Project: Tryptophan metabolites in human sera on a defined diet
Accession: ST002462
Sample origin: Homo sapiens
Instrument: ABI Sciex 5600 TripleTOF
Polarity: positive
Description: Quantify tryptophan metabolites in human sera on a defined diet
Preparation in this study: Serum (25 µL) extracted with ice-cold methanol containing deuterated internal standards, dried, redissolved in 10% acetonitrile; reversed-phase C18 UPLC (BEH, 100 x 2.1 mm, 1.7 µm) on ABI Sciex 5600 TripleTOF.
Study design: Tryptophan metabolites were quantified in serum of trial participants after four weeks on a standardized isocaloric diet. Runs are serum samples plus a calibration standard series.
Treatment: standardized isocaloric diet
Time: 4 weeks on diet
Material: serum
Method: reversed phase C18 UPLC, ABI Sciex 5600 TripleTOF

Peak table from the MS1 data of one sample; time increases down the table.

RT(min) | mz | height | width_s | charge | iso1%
8.05 | 109.111 | 7.0e2 | 9 | - | -
8.05 | 405.295 | 4.5e2 | 23 | 1 | 28
8.05 | 80.055 | 4.3e2 | 62 | - | -
8.05 | 155.121 | 4.0e2 | 9 | - | -
8.05 | 71.934 | 2.5e2 | 57 | - | -
8.05 | 149.074 | 1.9e2 | 14 | - | -
8.05 | 171.166 | 1.8e2 | 18 | - | -
8.05 | 196.121 | 1.7e2 | 14 | - | -
8.05 | 79.005 | 5.5e1 | 23 | - | -
8.09 | 127.051 | 6.6e2 | 14 | - | -
8.09 | 167.124 | 2.3e2 | 37 | - | -
8.09 | 265.172 | 2.2e2 | 16 | - | -
8.09 | 126.067 | 2.0e2 | 39 | - | -
8.13 | 97.972 | 3.9e2 | 39 | - | -
8.13 | 151.089 | 2.6e2 | 18 | - | -
8.13 | 84.003 | 1.8e2 | 103 | - | -
8.13 | 161.028 | 9.8e1 | 67 | - | -
8.17 | 115.973 | 7.1e2 | 44 | - | -
8.17 | 153.141 | 7.0e2 | 14 | - | -
8.17 | 213.134 | 6.8e2 | 16 | - | -
8.17 | 369.396 | 6.7e2 | 14 | - | -
8.17 | 122.107 | 6.5e2 | 57 | - | -
8.17 | 236.966 | 5.4e2 | 14 | - | -
8.17 | 149.037 | 5.3e2 | 51 | - | -
8.17 | 220.136 | 4.5e2 | 30 | - | -
8.17 | 139.088 | 4.4e2 | 9 | - | -
8.17 | 208.966 | 4.3e2 | 41 | - | -
8.17 | 136.074 | 4.1e2 | 60 | - | -
8.17 | 311.181 | 3.7e2 | 14 | - | -
8.17 | 84.966 | 3.7e2 | 39 | - | -
8.17 | 108.089 | 3.6e2 | 30 | - | -
8.17 | 135.129 | 3.6e2 | 11 | - | -
8.17 | 298.082 | 3.0e2 | 9 | - | -
8.17 | 223.155 | 3.0e2 | 23 | - | -
8.17 | 131.979 | 2.9e2 | 14 | - | -
8.17 | 117.969 | 2.7e2 | 14 | - | -
8.17 | 158.097 | 2.5e2 | 14 | - | -
8.17 | 111.091 | 2.5e2 | 7 | - | -
8.17 | 90.514 | 2.5e2 | 25 | - | -
8.17 | 228.154 | 2.5e2 | 14 | - | -
8.17 | 167.935 | 2.3e2 | 14 | - | -
8.17 | 194.136 | 2.3e2 | 53 | - | -
8.17 | 325.202 | 2.3e2 | 14 | - | -
8.17 | 142.100 | 2.1e2 | 14 | - | -
8.17 | 139.999 | 2.1e2 | 14 | - | -
8.17 | 104.018 | 2.0e2 | 30 | - | -
8.17 | 99.957 | 2.0e2 | 14 | - | -
8.17 | 85.947 | 1.9e2 | 41 | - | -
8.17 | 313.070 | 1.8e2 | 23 | - | -
8.17 | 136.125 | 1.7e2 | 28 | - | -
8.17 | 125.997 | 1.5e2 | 11 | - | -
8.17 | 135.058 | 1.5e2 | 14 | - | -
8.17 | 363.121 | 1.4e2 | 9 | - | -
8.17 | 101.949 | 1.3e2 | 34 | - | -
8.17 | 153.070 | 1.2e2 | 14 | - | -
8.17 | 135.957 | 1.2e2 | 74 | - | -
8.17 | 102.099 | 1.0e2 | 69 | - | -
8.17 | 131.130 | 8.6e1 | 32 | - | -
8.17 | 124.051 | 5.6e1 | 28 | - | -
8.21 | 271.186 | 4.0e2 | 18 | - | -
8.21 | 55.937 | 2.4e2 | 51 | - | -
8.21 | 181.140 | 1.9e2 | 16 | - | -
8.21 | 107.094 | 1.8e2 | 12 | - | -
8.21 | 70.996 | 1.1e2 | 103 | - | -
8.21 | 85.001 | 8.4e1 | 85 | - | -
8.24 | 186.975 | 5.7e2 | 57 | - | -
8.24 | 118.096 | 4.3e2 | 62 | - | -
8.24 | 281.169 | 4.2e2 | 11 | - | -
8.24 | 271.234 | 3.4e2 | 9 | - | -
8.24 | 132.076 | 2.9e2 | 14 | - | -
8.24 | 72.942 | 2.7e2 | 30 | - | -
8.24 | 253.171 | 2.7e2 | 18 | - | -
8.24 | 245.102 | 2.6e2 | 16 | - | -
8.24 | 203.076 | 2.4e2 | 16 | - | -
8.24 | 188.087 | 2.3e2 | 16 | - | -
8.24 | 151.126 | 2.0e2 | 44 | - | -
8.24 | 235.158 | 1.9e2 | 14 | - | -
8.24 | 171.096 | 1.6e2 | 18 | - | -
8.24 | 133.040 | 1.4e2 | 14 | - | -
8.24 | 171.014 | 1.1e2 | 18 | - | -
8.28 | 237.138 | 7.2e2 | 16 | - | -
8.28 | 197.139 | 5.8e2 | 11 | - | -
8.28 | 53.016 | 3.0e2 | 99 | - | -
8.28 | 141.002 | 1.2e2 | 28 | - | -
8.28 | 181.103 | 1.0e2 | 23 | - | -
8.28 | 86.103 | 7.0e1 | 34 | - | -
8.28 | 68.998 | 6.7e1 | 34 | - | -
8.32 | 444.371 | 5.0e2 | 9 | - | -
8.32 | 100.964 | 5.0e2 | 9 | - | -
8.32 | 173.096 | 4.4e2 | 9 | - | -
8.32 | 97.974 | 4.3e2 | 28 | - | -
8.32 | 159.979 | 3.6e2 | 53 | - | -
8.32 | 130.062 | 3.3e2 | 51 | - | -
8.32 | 190.953 | 3.0e2 | 32 | - | -
8.32 | 137.108 | 2.8e2 | 14 | - | -
8.32 | 142.979 | 2.6e2 | 46 | - | -
8.32 | 110.069 | 2.2e2 | 53 | - | -
8.32 | 91.513 | 1.6e2 | 11 | - | -
8.32 | 116.983 | 1.4e2 | 51 | - | -
8.32 | 163.092 | 1.4e2 | 55 | - | -
8.32 | 111.971 | 1.2e2 | 18 | - | -
8.32 | 137.999 | 1.0e2 | 32 | - | -
8.32 | 367.344 | 8.3e1 | 16 | - | -
8.36 | 121.112 | 4.4e2 | 11 | - | -
8.36 | 69.998 | 2.7e2 | 67 | - | -
8.36 | 81.076 | 1.7e2 | 48 | - | -
8.36 | 219.125 | 1.6e2 | 18 | - | -
8.36 | 53.847 | 1.0e2 | 101 | - | -
8.36 | 111.054 | 6.9e1 | 39 | - | -
8.36 | 133.941 | 6.7e1 | 21 | - | -
8.43 | 249.138 | 3.4e2 | 14 | - | -
8.43 | 336.167 | 6.9e1 | 32 | - | -
8.43 | 178.141 | 6.7e1 | 18 | - | -
8.47 | 191.125 | 1.6e2 | 18 | - | -
8.47 | 235.122 | 1.5e2 | 34 | - | -
8.47 | 237.175 | 1.2e2 | 14 | - | -
8.47 | 225.986 | 1.2e2 | 14 | - | -
8.47 | 158.132 | 1.1e2 | 16 | - | -
8.47 | 183.094 | 1.0e2 | 18 | - | -
8.47 | 193.104 | 9.5e1 | 25 | - | -
8.47 | 132.113 | 6.0e1 | 18 | - | -
8.47 | 184.979 | 4.4e1 | 12 | - | -
8.51 | 184.134 | 2.3e2 | 14 | - | -
8.51 | 309.262 | 2.3e2 | 18 | - | -
8.51 | 111.090 | 1.9e2 | 16 | - | -
8.51 | 226.111 | 1.8e2 | 9 | - | -
8.51 | 143.100 | 1.7e2 | 12 | - | -
8.51 | 493.358 | 1.6e2 | 21 | - | -
8.51 | 172.995 | 1.3e2 | 30 | - | -
8.51 | 116.080 | 7.8e1 | 23 | - | -
8.51 | 86.066 | 7.7e1 | 69 | - | -
8.51 | 74.065 | 7.6e1 | 71 | - | -
8.51 | 182.981 | 7.0e1 | 53 | - | -
8.51 | 138.067 | 6.4e1 | 14 | - | -
8.51 | 83.946 | 5.9e1 | 18 | - | -
8.55 | 274.119 | 6.7e1 | 18 | - | -
8.63 | 190.106 | 6.7e2 | 11 | - | -
8.63 | 130.077 | 6.1e2 | 9 | - | -
8.63 | 208.004 | 1.7e2 | 7 | - | -
8.63 | 234.117 | 1.5e2 | 30 | - | -
8.63 | 183.097 | 7.3e1 | 18 | - | -
8.66 | 107.094 | 7.5e2 | 14 | - | -
8.66 | 215.082 | 6.9e2 | 14 | - | -
8.66 | 143.119 | 5.7e2 | 9 | - | -
8.66 | 135.093 | 5.4e2 | 21 | - | -
8.66 | 193.143 | 5.3e2 | 28 | - | -
8.66 | 233.010 | 3.1e2 | 9 | - | -
8.66 | 175.129 | 6.5e1 | 28 | - | -
8.74 | 195.120 | 1.9e2 | 18 | - | -
8.78 | 253.170 | 6.4e2 | 7 | - | -
8.78 | 139.125 | 6.0e2 | 9 | - | -
8.78 | 121.112 | 2.8e2 | 9 | - | -
8.78 | 336.277 | 2.8e2 | 18 | - | -
8.78 | 375.282 | 2.3e2 | 21 | - | -
8.78 | 239.265 | 1.5e2 | 18 | - | -
8.78 | 385.230 | 1.1e2 | 34 | - | -
8.78 | 278.254 | 1.0e2 | 25 | - | -
8.78 | 383.340 | 1.0e2 | 23 | - | -
8.78 | 105.079 | 9.7e1 | 44 | - | -
8.82 | 362.244 | 7.8e2 | 7 | - | -
8.82 | 295.185 | 7.5e2 | 9 | - | -
8.82 | 153.106 | 6.7e2 | 7 | - | -
8.82 | 227.084 | 6.5e2 | 7 | - | -
8.82 | 107.094 | 4.7e2 | 9 | - | -
8.82 | 143.120 | 3.9e2 | 14 | - | -
8.82 | 139.020 | 2.7e2 | 11 | - | -
8.82 | 237.135 | 2.5e2 | 14 | - | -
8.86 | 464.249 | 3.3e2 | 9 | - | -
8.86 | 271.184 | 1.8e2 | 28 | - | -
8.86 | 339.221 | 1.4e2 | 18 | - | -
8.86 | 147.128 | 9.2e1 | 28 | - | -
8.89 | 215.187 | 1.1e2 | 23 | - | -
8.89 | 219.124 | 8.0e1 | 18 | - | -
8.89 | 183.121 | 7.8e1 | 28 | - | -
8.93 | 271.233 | 6.4e2 | 9 | - | -
8.93 | 209.137 | 3.8e2 | 11 | - | -
8.93 | 195.086 | 1.9e2 | 16 | - | -
8.93 | 123.127 | 1.2e2 | 23 | - | -
8.93 | 133.113 | 9.4e1 | 11 | - | -
8.97 | 199.117 | 2.8e2 | 16 | - | -
8.97 | 297.204 | 2.0e2 | 18 | - | -
8.97 | 172.151 | 1.4e2 | 23 | - | -
8.97 | 253.208 | 9.7e1 | 25 | - | -
8.97 | 258.917 | 9.1e1 | 16 | - | -
8.97 | 225.984 | 8.5e1 | 14 | - | -
8.97 | 166.105 | 8.3e1 | 23 | - | -
8.97 | 178.140 | 4.4e1 | 21 | - | -
9.01 | 279.154 | 5.2e2 | 11 | - | -
9.01 | 419.314 | 2.6e2 | 16 | - | -
9.01 | 413.318 | 8.6e1 | 23 | - | -
9.05 | 139.125 | 3.0e2 | 9 | - | -
9.05 | 181.103 | 1.1e2 | 21 | - | -
9.05 | 141.002 | 1.1e2 | 28 | - | -
9.05 | 218.138 | 9.3e1 | 18 | - | -
9.05 | 137.145 | 8.8e1 | 21 | - | -
9.05 | 201.094 | 5.1e1 | 18 | - | -
9.09 | 145.944 | 4.9e2 | 37 | - | -
9.09 | 165.144 | 4.4e2 | 9 | - | -
9.09 | 240.184 | 4.1e2 | 14 | - | -
9.09 | 213.172 | 4.0e2 | 12 | - | -
9.09 | 147.131 | 3.2e2 | 9 | - | -
9.09 | 257.168 | 2.6e2 | 9 | - | -
9.09 | 397.329 | 2.5e2 | 11 | - | -
9.09 | 331.249 | 2.0e2 | 7 | - | -
9.09 | 175.135 | 1.9e2 | 14 | - | -
9.09 | 301.183 | 1.5e2 | 25 | - | -
9.09 | 420.315 | 1.3e2 | 14 | - | -
9.09 | 110.019 | 1.3e2 | 34 | - | -
9.09 | 358.242 | 1.2e2 | 18 | - | -
9.09 | 163.129 | 1.1e2 | 39 | - | -
9.09 | 169.103 | 1.1e2 | 14 | - | -
9.09 | 138.993 | 9.7e1 | 32 | - | -
9.09 | 115.101 | 9.3e1 | 16 | - | -
9.09 | 208.123 | 8.1e1 | 23 | - | -
9.09 | 275.920 | 7.7e1 | 30 | - | -
9.09 | 294.175 | 7.5e1 | 23 | - | -
9.09 | 133.943 | 6.5e1 | 11 | - | -
9.09 | 124.050 | 6.2e1 | 18 | - | -
9.12 | 97.974 | 3.8e2 | 23 | - | -
9.12 | 113.973 | 3.5e2 | 37 | - | -
9.12 | 237.175 | 3.4e2 | 14 | - | -
9.12 | 190.953 | 3.1e2 | 41 | - | -
9.12 | 235.122 | 3.1e2 | 9 | - | -
9.12 | 143.973 | 3.0e2 | 34 | - | -
9.12 | 236.965 | 2.7e2 | 39 | - | -
9.12 | 293.170 | 2.0e2 | 32 | - | -
9.12 | 249.215 | 1.2e2 | 37 | - | -
9.12 | 355.152 | 9.3e1 | 37 | - | -
9.12 | 156.116 | 8.9e1 | 21 | - | -
9.12 | 346.300 | 8.8e1 | 37 | - | -
9.12 | 186.240 | 7.8e1 | 28 | - | -
9.12 | 113.045 | 7.6e1 | 23 | - | -
9.12 | 111.054 | 6.9e1 | 18 | - | -
9.12 | 107.959 | 6.8e1 | 39 | - | -
9.12 | 131.963 | 6.3e1 | 28 | - | -
9.12 | 158.097 | 6.1e1 | 23 | - | -
9.12 | 137.109 | 6.1e1 | 21 | - | -
9.12 | 196.120 | 5.1e1 | 18 | - | -
9.16 | 315.171 | 3.7e2 | 9 | - | -
9.16 | 117.970 | 2.7e2 | 14 | - | -
9.16 | 277.172 | 2.7e2 | 21 | - | -
9.16 | 399.213 | 2.4e2 | 16 | - | -
9.16 | 127.050 | 2.1e2 | 14 | - | -
9.16 | 129.081 | 2.0e2 | 12 | - | -
9.16 | 131.980 | 1.9e2 | 21 | - | -
9.16 | 199.159 | 1.8e2 | 12 | - | -
9.16 | 355.113 | 1.5e2 | 18 | - | -
9.16 | 302.176 | 1.4e2 | 55 | - | -
9.16 | 209.103 | 1.4e2 | 25 | - | -
9.16 | 158.019 | 1.4e2 | 28 | - | -
9.16 | 100.084 | 1.4e2 | 28 | - | -
9.16 | 325.202 | 1.2e2 | 14 | - | -
9.16 | 218.951 | 1.2e2 | 32 | - | -
9.16 | 169.139 | 1.2e2 | 12 | - | -
9.16 | 144.997 | 1.2e2 | 14 | - | -
9.16 | 130.098 | 1.1e2 | 37 | - | -
9.16 | 144.116 | 1.0e2 | 37 | - | -
9.16 | 203.127 | 1.0e2 | 12 | - | -
9.16 | 271.147 | 9.8e1 | 23 | - | -
9.16 | 99.958 | 9.8e1 | 46 | - | -
9.16 | 171.013 | 8.5e1 | 21 | - | -
9.16 | 102.961 | 7.7e1 | 14 | - | -
9.16 | 120.093 | 7.1e1 | 16 | - | -
9.16 | 144.010 | 6.5e1 | 23 | - | -
9.16 | 81.943 | 5.9e1 | 44 | - | -
9.20 | 119.096 | 6.6e2 | 7 | - | -
9.20 | 211.120 | 5.3e2 | 7 | - | -
9.20 | 193.106 | 3.7e2 | 9 | - | -
9.20 | 358.303 | 3.0e2 | 7 | - | -
9.20 | 179.124 | 1.8e2 | 18 | - | -
9.20 | 165.108 | 1.5e2 | 30 | - | -
9.20 | 179.088 | 7.4e1 | 30 | - | -
9.24 | 241.171 | 5.4e2 | 21 | - | -
9.24 | 151.126 | 2.2e2 | 14 | - | -
9.24 | 207.122 | 1.4e2 | 25 | - | -
9.24 | 309.206 | 1.4e2 | 18 | - | -
9.24 | 138.001 | 1.3e2 | 14 | - | -
9.24 | 241.135 | 1.2e2 | 28 | - | -
9.24 | 91.512 | 1.2e2 | 25 | - | -
9.24 | 137.075 | 1.0e2 | 37 | - | -
9.24 | 185.134 | 9.9e1 | 30 | - | -
9.24 | 127.972 | 8.4e1 | 23 | - | -
9.24 | 181.141 | 8.4e1 | 46 | - | -
9.24 | 127.087 | 8.2e1 | 25 | - | -
9.24 | 303.918 | 8.1e1 | 57 | - | -
9.24 | 155.098 | 7.4e1 | 25 | - | -
9.28 | 233.143 | 2.9e2 | 18 | - | -
9.28 | 251.155 | 1.6e2 | 32 | - | -
9.28 | 359.248 | 1.4e2 | 48 | - | -
9.32 | 117.945 | 8.2e2 | 32 | - | -
9.32 | 186.078 | 7.9e2 | 48 | - | -
9.32 | 231.203 | 6.8e2 | 11 | - | -
9.32 | 463.345 | 6.4e2 | 11 | - | -
9.32 | 122.107 | 5.9e2 | 30 | 1 | 9
9.32 | 335.166 | 5.7e2 | 39 | - | -
9.32 | 391.331 | 5.7e2 | 16 | - | -
9.32 | 195.933 | 5.3e2 | 37 | - | -
9.32 | 115.974 | 5.1e2 | 34 | - | -
9.32 | 149.038 | 4.9e2 | 32 | - | -
9.32 | 128.963 | 4.5e2 | 32 | - | -
9.32 | 157.100 | 4.4e2 | 11 | - | -
9.32 | 97.963 | 4.0e2 | 14 | - | -
9.32 | 285.202 | 4.0e2 | 18 | - | -
9.32 | 208.966 | 3.8e2 | 28 | - | -
9.32 | 100.965 | 3.5e2 | 34 | - | -
9.32 | 370.397 | 3.5e2 | 11 | - | -
9.32 | 353.357 | 3.4e2 | 18 | - | -
9.32 | 282.172 | 3.4e2 | 14 | - | -
9.32 | 141.972 | 3.2e2 | 37 | - | -
9.32 | 441.359 | 3.2e2 | 11 | - | -
9.32 | 126.068 | 3.1e2 | 11 | - | -
9.32 | 413.316 | 3.1e2 | 16 | - | -
9.32 | 293.226 | 3.0e2 | 16 | - | -
9.32 | 336.171 | 3.0e2 | 21 | - | -
9.32 | 213.135 | 2.8e2 | 16 | - | -
9.32 | 297.201 | 2.8e2 | 9 | - | -
9.32 | 114.981 | 2.8e2 | 32 | - | -
9.32 | 130.062 | 2.7e2 | 30 | - | -
9.32 | 239.116 | 2.7e2 | 46 | - | -
9.32 | 220.205 | 2.6e2 | 16 | - | -
9.32 | 234.008 | 2.6e2 | 14 | - | -
9.32 | 114.101 | 2.5e2 | 28 | - | -
9.32 | 94.974 | 2.4e2 | 30 | - | -
9.32 | 221.141 | 2.3e2 | 18 | - | -
9.32 | 153.142 | 2.3e2 | 34 | - | -
9.32 | 157.982 | 2.2e2 | 30 | - | -
9.32 | 136.125 | 2.2e2 | 11 | - | -
9.32 | 252.132 | 2.1e2 | 28 | - | -
9.32 | 140.106 | 2.1e2 | 25 | - | -
9.32 | 109.075 | 2.0e2 | 14 | - | -
9.32 | 163.091 | 1.9e2 | 11 | - | -
9.32 | 101.950 | 1.9e2 | 23 | - | -
9.32 | 155.017 | 1.8e2 | 16 | - | -
9.32 | 305.194 | 1.8e2 | 39 | - | -
9.32 | 234.118 | 1.7e2 | 32 | - | -
9.32 | 145.064 | 1.7e2 | 11 | - | -
9.32 | 134.083 | 1.6e2 | 14 | - | -
9.32 | 155.088 | 1.6e2 | 18 | - | -
9.32 | 123.092 | 1.4e2 | 51 | - | -
9.32 | 140.998 | 1.4e2 | 28 | - | -
9.32 | 122.975 | 1.4e2 | 37 | - | -
9.32 | 132.015 | 1.4e2 | 32 | - | -
9.32 | 111.090 | 1.3e2 | 14 | - | -
9.32 | 135.128 | 1.3e2 | 14 | - | -
9.32 | 132.078 | 1.3e2 | 37 | - | -
9.32 | 125.976 | 1.3e2 | 37 | - | -
9.32 | 268.135 | 1.2e2 | 30 | - | -
9.32 | 150.142 | 1.2e2 | 51 | - | -
9.32 | 143.048 | 1.2e2 | 25 | - | -
9.32 | 351.346 | 1.2e2 | 32 | - | -
9.32 | 99.052 | 1.1e2 | 18 | - | -
9.32 | 140.001 | 1.1e2 | 37 | - | -
9.32 | 158.169 | 1.0e2 | 37 | - | -
9.32 | 182.981 | 1.0e2 | 34 | - | -
9.32 | 90.953 | 9.6e1 | 18 | - | -
9.32 | 200.095 | 8.9e1 | 16 | - | -
9.35 | 301.138 | 8.2e2 | 7 | - | -
9.35 | 299.175 | 3.7e2 | 9 | - | -
9.35 | 53.017 | 3.5e2 | 21 | - | -
9.35 | 55.011 | 2.6e2 | 16 | - | -
9.35 | 55.937 | 2.2e2 | 32 | - | -
9.35 | 69.998 | 2.1e2 | 30 | - | -
9.35 | 167.089 | 2.0e2 | 14 | - | -
9.35 | 69.049 | 1.9e2 | 32 | - | -
9.35 | 195.157 | 1.9e2 | 23 | - | -
9.35 | 91.061 | 1.8e2 | 28 | - | -
9.35 | 84.003 | 1.6e2 | 32 | - | -
9.35 | 393.343 | 1.0e2 | 21 | - | -
9.35 | 175.995 | 9.0e1 | 74 | - | -
9.35 | 103.965 | 8.6e1 | 74 | - | -
9.35 | 161.113 | 8.4e1 | 21 | - | -
9.35 | 113.044 | 8.0e1 | 14 | - | -
9.35 | 85.001 | 7.8e1 | 18 | - | -
9.35 | 327.177 | 7.3e1 | 16 | - | -
9.35 | 125.997 | 6.8e1 | 41 | - | -
9.35 | 116.081 | 5.9e1 | 28 | - | -
9.35 | 101.068 | 5.7e1 | 25 | - | -
9.35 | 135.057 | 5.4e1 | 16 | - | -
9.39 | 217.129 | 6.2e2 | 32 | - | -
9.39 | 186.976 | 5.3e2 | 30 | - | -
9.39 | 173.096 | 4.5e2 | 18 | - | -
9.39 | 144.078 | 3.3e2 | 14 | - | -
9.39 | 101.973 | 3.3e2 | 14 | - | -
9.39 | 300.177 | 2.9e2 | 23 | - | -
9.39 | 195.122 | 2.8e2 | 11 | - | -
9.39 | 171.096 | 2.7e2 | 14 | - | -
9.39 | 108.090 | 2.5e2 | 32 | - | -
9.39 | 98.993 | 2.0e2 | 14 | - | -
9.39 | 161.028 | 1.9e2 | 34 | - | -
9.39 | 110.069 | 1.8e2 | 18 | - | -
9.39 | 211.157 | 1.5e2 | 16 | - | -
9.39 | 90.514 | 1.4e2 | 28 | - | -
9.39 | 135.957 | 7.9e1 | 14 | - | -
9.43 | 98.969 | 6.9e2 | 37 | - | -
9.43 | 253.170 | 6.3e2 | 21 | - | -
9.43 | 209.140 | 5.5e2 | 14 | - | -
9.43 | 315.215 | 5.4e2 | 21 | - | -
9.43 | 183.120 | 3.0e2 | 14 | - | -
9.43 | 283.147 | 1.6e2 | 16 | - | -
9.43 | 313.180 | 1.6e2 | 18 | - | -
